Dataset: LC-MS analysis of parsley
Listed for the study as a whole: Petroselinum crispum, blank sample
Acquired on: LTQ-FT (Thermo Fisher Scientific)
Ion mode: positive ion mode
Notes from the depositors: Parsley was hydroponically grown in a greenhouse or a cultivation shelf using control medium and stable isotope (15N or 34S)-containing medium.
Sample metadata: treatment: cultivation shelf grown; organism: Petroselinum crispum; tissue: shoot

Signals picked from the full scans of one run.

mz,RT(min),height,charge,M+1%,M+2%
967.4279,28.21,2.9e4,-,-,-
563.8365,28.21,2.8e4,-,-,-
809.2350,28.21,2.6e4,-,-,-
520.4663,28.21,2.3e4,-,-,-
677.0243,28.21,2.3e4,-,-,-
731.2942,28.25,2.2e5,1,35,-
559.1932,28.25,1.8e5,2,43,-
427.1441,28.25,1.8e5,-,-,-
912.8443,28.25,1.4e5,-,-,-
377.1415,28.25,1.3e5,-,-,-
1116.3702,28.25,1.2e5,1,41,-
762.2230,28.25,1.1e5,1,37,-
728.7878,28.25,7.7e4,-,-,-
905.8653,28.25,7.1e4,-,-,-
733.2687,28.25,6.3e4,-,-,-
409.0783,28.25,4.0e4,-,-,-
612.6459,28.25,3.8e4,-,-,-
374.1324,28.25,3.3e4,-,-,-
560.3203,28.25,2.9e4,-,-,-
486.2554,28.25,2.9e4,-,-,-
526.0969,28.29,5.1e4,-,-,-
881.2535,28.29,5.0e4,-,-,-
408.0708,28.29,4.6e4,-,-,-
640.2250,28.29,3.9e4,-,-,-
342.2129,28.33,2.5e4,-,-,-
339.1281,28.36,2.2e4,-,-,-
468.1849,28.40,5.1e4,-,-,-
310.1861,28.40,2.7e4,-,-,-
638.2648,28.46,1.4e5,-,-,-
473.1859,28.46,1.3e5,1,28,-
430.2064,28.46,1.3e5,1,21,-
490.2125,28.46,1.3e5,1,18,-
511.1413,28.46,1.0e5,-,-,-
530.2586,28.46,6.9e4,-,-,-
495.1697,28.46,4.0e4,-,-,-
504.2062,28.46,2.4e4,-,-,-
512.2479,28.51,7.7e4,-,-,-
418.1699,28.51,6.6e4,-,-,-
622.2263,28.51,4.6e4,-,-,-
600.2269,28.51,2.8e4,-,-,-
550.2494,28.56,1.0e5,-,-,-
482.2018,28.56,7.8e4,-,-,-
528.2419,28.56,3.8e4,-,-,-
378.1750,28.56,3.0e4,-,-,-
382.1702,28.67,9.4e4,-,-,-
307.1685,28.67,4.6e4,-,-,-
751.2454,28.67,4.0e4,-,-,-
628.2465,28.67,4.0e4,-,-,-
389.0401,28.67,3.7e4,-,-,-
655.2435,28.72,1.8e5,1,29,-
317.0837,28.72,1.2e5,-,-,-
964.8241,28.72,4.8e4,-,-,-
631.1632,28.72,4.4e4,-,-,-
883.2907,28.76,2.3e5,1,34,-
936.2014,28.76,2.0e5,1,70,-
611.1782,28.76,1.8e5,1,27,-
525.1447,28.76,1.7e5,1,19,-
479.1026,28.76,1.6e5,-,-,-
907.2500,28.76,1.5e5,-,-,-
340.1599,28.76,1.3e5,-,-,-
231.0497,28.76,1.2e5,-,-,-
642.1075,28.76,1.2e5,-,-,-
643.1144,28.76,9.9e4,-,-,-
616.1551,28.76,9.9e4,-,-,-
900.3144,28.76,9.1e4,-,-,-
571.1868,28.76,8.7e4,-,-,-
763.2010,28.76,7.5e4,-,-,-
469.1090,28.76,5.3e4,-,-,-
461.0978,28.76,5.1e4,-,-,-
515.1236,28.76,4.6e4,-,-,-
921.2440,28.76,4.6e4,-,-,-
614.7414,28.76,4.5e4,-,-,-
613.1481,28.76,4.4e4,-,-,-
290.0866,28.76,4.2e4,-,-,-
631.2833,28.76,3.3e4,-,-,-
368.5861,28.76,2.9e4,-,-,-
460.7272,28.76,2.3e4,-,-,-
356.1539,28.76,2.3e4,-,-,-
770.1778,28.80,2.2e5,1,31,20
390.0480,28.80,5.2e4,-,-,-
517.7165,28.80,5.1e4,-,-,-
713.1556,28.80,5.0e4,-,-,-
517.2154,28.80,4.6e4,-,-,-
563.8352,28.80,2.8e4,-,-,-
520.4649,28.80,2.5e4,-,-,-
638.2635,28.85,1.3e5,-,-,-
967.4132,28.85,4.0e4,-,-,-
1124.1102,28.85,3.4e4,-,-,-
1122.3498,28.85,3.2e4,-,-,-
516.9721,28.85,2.2e4,-,-,-
550.2493,28.92,1.1e5,-,-,-
677.0256,28.92,3.1e4,-,-,-
363.1643,28.92,2.7e4,-,-,-
462.2326,28.99,2.3e5,1,22,-
526.2272,28.99,1.8e5,1,25,-
207.1126,28.99,9.9e4,-,-,-
530.2578,28.99,7.5e4,-,-,-
547.2489,28.99,6.9e4,-,-,-
662.3015,28.99,6.4e4,-,-,-
616.2553,28.99,4.3e4,-,-,-
962.2430,28.99,4.2e4,-,-,-
561.1936,28.99,4.2e4,-,-,-
482.2017,29.05,2.1e5,-,-,-
518.2222,29.05,1.1e5,-,-,-
476.2109,29.05,1.0e5,-,-,-
382.1696,29.05,7.8e4,-,-,-
519.2183,29.05,3.9e4,-,-,-
628.2464,29.11,4.5e4,-,-,-
384.1144,29.15,1.4e5,-,-,-
297.1542,29.15,4.5e4,-,-,-
361.1485,29.15,4.2e4,-,-,-
432.1493,29.15,3.8e4,-,-,-
678.2105,29.15,3.5e4,-,-,-
319.1353,29.15,3.5e4,-,-,-
655.2439,29.20,1.6e5,-,-,-
525.1447,29.20,6.8e4,-,-,-
672.2717,29.20,5.8e4,-,-,-
314.1805,29.20,4.3e4,-,-,-
378.1755,29.20,3.4e4,-,-,-
294.1543,29.20,3.3e4,-,-,-
342.2115,29.20,2.9e4,-,-,-
479.2087,29.20,2.3e4,-,-,-
497.1138,29.24,1.3e5,-,-,-
611.1789,29.24,1.0e5,-,-,-
313.1321,29.24,9.3e4,-,-,-
517.2125,29.24,5.6e4,-,-,-
649.2522,29.24,5.1e4,1,52,-
571.1841,29.24,4.3e4,-,-,-
365.0658,29.24,3.4e4,-,-,-
613.1514,29.24,3.2e4,-,-,-
900.3188,29.24,3.0e4,-,-,-
772.1828,29.24,3.0e4,-,-,-
1127.6416,29.24,2.4e4,-,-,-
308.1337,29.27,1.4e5,-,-,-
372.1859,29.27,1.2e5,-,-,-
687.2129,29.27,5.8e4,-,-,-
278.0948,29.27,5.8e4,-,-,-
602.2290,29.27,4.2e4,-,-,-
629.1641,29.27,2.8e4,-,-,-
647.2362,29.27,2.6e4,-,-,-
1120.6228,29.27,2.6e4,-,-,-
659.2760,29.31,7.5e4,-,-,-
676.2994,29.31,5.4e4,-,-,-
335.1334,29.44,5.3e4,-,-,-
353.1439,29.44,4.9e4,-,-,-
370.1700,29.44,4.6e4,-,-,-
493.1912,29.48,4.3e4,-,-,-
335.1094,29.48,3.8e4,-,-,-
457.1948,29.48,3.0e4,-,-,-
432.1496,29.54,5.4e4,-,-,-
510.2176,29.54,2.7e4,-,-,-
328.1599,29.63,6.6e4,-,-,-
355.1494,29.63,3.6e4,-,-,-
701.3618,29.63,2.7e4,-,-,-
675.3064,29.69,1.7e5,1,27,10
403.1359,29.69,1.4e5,1,17,-
410.2381,29.69,8.7e4,-,-,-
311.1349,29.69,7.7e4,-,-,-
746.3789,29.69,7.7e4,-,-,-
329.1591,29.69,7.6e4,1,18,-
387.1627,29.69,6.2e4,1,19,-
532.2234,29.69,4.8e4,-,-,-
717.3178,29.69,4.4e4,-,-,-
751.3321,29.69,4.2e4,-,-,-
767.3090,29.69,4.1e4,-,-,-
692.3332,29.69,2.7e4,-,-,-
645.2818,29.75,2.2e4,-,-,-
497.2219,29.94,1.0e5,-,-,-
250.1282,29.94,6.0e4,-,-,-
514.2481,29.94,4.7e4,-,-,-
482.2208,29.94,4.0e4,-,-,-
293.1231,29.94,2.2e4,-,-,-
479.2119,30.00,4.5e4,-,-,-
220.1177,30.05,1.6e5,1,9,-
347.1695,30.05,8.1e4,-,-,-
746.2329,30.05,4.7e4,1,34,-
729.2062,30.05,3.4e4,-,-,-
298.1492,30.05,3.1e4,-,-,-
711.1961,30.09,4.3e4,1,26,-
468.2089,30.09,2.7e4,-,-,-
882.2801,30.09,2.4e4,-,-,-
570.0999,30.12,2.4e4,-,-,-
625.1743,30.12,2.1e4,-,-,-
360.1319,30.18,5.1e4,-,-,-
457.2281,30.18,3.7e4,-,-,-
343.1051,30.18,2.5e4,-,-,-
506.1868,30.25,2.6e4,-,-,-
450.1579,30.34,5.4e4,-,-,-
425.2012,30.34,3.3e4,-,-,-
515.1192,30.34,2.8e4,-,-,-
364.1960,30.34,2.2e4,-,-,-
494.1865,30.42,1.6e5,-,-,-
477.1589,30.42,4.2e4,-,-,-
368.2277,30.48,4.0e4,-,-,-
456.1434,30.48,2.4e4,-,-,-
366.2119,30.55,7.2e4,-,-,-
507.4600,30.61,2.6e4,-,-,-
465.1388,30.66,1.1e5,1,25,-
451.1207,30.71,1.2e5,-,-,-
693.3164,30.71,1.0e5,-,-,-
